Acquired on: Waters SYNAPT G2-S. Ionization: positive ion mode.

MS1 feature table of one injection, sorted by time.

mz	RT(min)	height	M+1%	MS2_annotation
429.172	4.28	5.0e4	-
130.065	4.28	4.3e4	-
286.201	4.28	8.5e3	-
267.120	4.28	3.8e3	-
253.141	4.28	3.0e3	-
328.211	4.36	6.7e3	-
223.072	4.36	6.7e3	-
269.135	4.41	1.3e4	-
519.253	4.41	1.2e4	-
253.194	4.41	3.4e3	-
303.131	4.49	2.7e3	-
330.227	4.55	1.4e5	-
285.184	4.55	1.4e4	-	C19H25O2+
385.146	4.69	4.4e3	-
268.910	4.75	3.6e3	-
121.065	4.75	3.2e3	-
165.091	4.75	2.6e3	-
286.201	4.82	1.9e6	13	C15H28NO4+
227.128	4.82	5.9e4	-
249.110	4.82	7.3e3	-
333.130	4.82	2.9e3	-
125.096	4.82	2.9e3	-
267.120	4.88	2.8e4	11
461.104	4.88	9.0e3	-
233.076	4.88	5.0e3	-
151.075	4.88	3.8e3	-
253.195	4.88	3.3e3	-
330.227	4.96	8.7e4	-
297.166	4.96	2.6e3	-
429.171	5.02	3.7e3	-
463.156	5.21	1.0e5	20	C21H28NaO10+
151.075	5.21	2.0e4	-
479.121	5.21	1.3e4	-
240.064	5.21	1.3e4	-
247.132	5.21	6.1e3	-
350.159	5.21	4.9e3	-
485.137	5.21	3.8e3	-
113.964	5.21	3.6e3	-
170.060	5.29	1.6e4	-
245.079	5.29	5.6e3	-
137.988	5.29	3.6e3	-
195.912	5.29	3.3e3	14
409.146	5.29	3.1e3	-
190.933	5.35	4.3e3	-
286.201	5.43	3.7e4	17
371.167	5.43	5.0e3	-
328.212	5.49	1.1e4	18
125.096	5.62	3.2e3	-
271.205	5.68	5.0e3	-
341.120	5.76	1.7e4	-
465.193	5.76	1.3e4	-
199.021	5.76	6.0e3	-
311.163	5.76	4.9e3	-
207.101	5.76	4.6e3	-
249.111	5.76	3.9e3	-
330.227	5.82	7.5e4	-
331.227	5.82	5.0e4	-
288.216	5.82	3.2e4	-
349.236	5.82	1.1e4	-
159.117	5.82	7.1e3	-
374.252	5.82	7.1e3	-
143.086	5.82	4.7e3	-
128.062	5.82	4.6e3	-
117.070	5.82	4.5e3	-
141.070	5.82	4.3e3	-
469.203	5.82	4.1e3	-
157.101	5.82	3.9e3	-
365.192	5.82	3.3e3	-
129.069	5.82	3.1e3	-
356.242	5.82	2.9e3	-
298.200	5.82	2.7e3	-
115.055	5.82	2.5e3	-
155.086	5.82	2.4e3	-
229.142	5.82	2.4e3	-
463.156	5.90	3.4e4	-
477.171	5.90	2.5e4	23
151.076	5.90	1.0e4	-
528.189	5.90	6.0e3	-
247.132	5.90	4.7e3	-
440.166	5.90	4.2e3	-
372.237	5.90	3.3e3	-
245.116	5.90	2.8e3	-
308.185	5.96	8.3e3	-
286.200	5.96	7.3e3	-
165.091	5.96	7.2e3	-
201.163	5.96	5.8e3	-
533.233	5.96	5.6e3	22
385.146	5.96	4.1e3	-
310.201	6.04	2.7e6	16
251.127	6.04	6.6e4	14
229.086	6.04	5.9e4	-	C14H13O3+
273.109	6.04	2.1e4	-
332.183	6.04	1.9e4	18
431.187	6.04	1.3e4	-
455.187	6.04	7.4e3	23
131.086	6.04	7.0e3	-
324.180	6.04	3.7e3	-
105.070	6.04	2.3e3	-
300.216	6.10	2.2e5	15
565.260	6.10	1.3e5	27	C27H42NaO11+
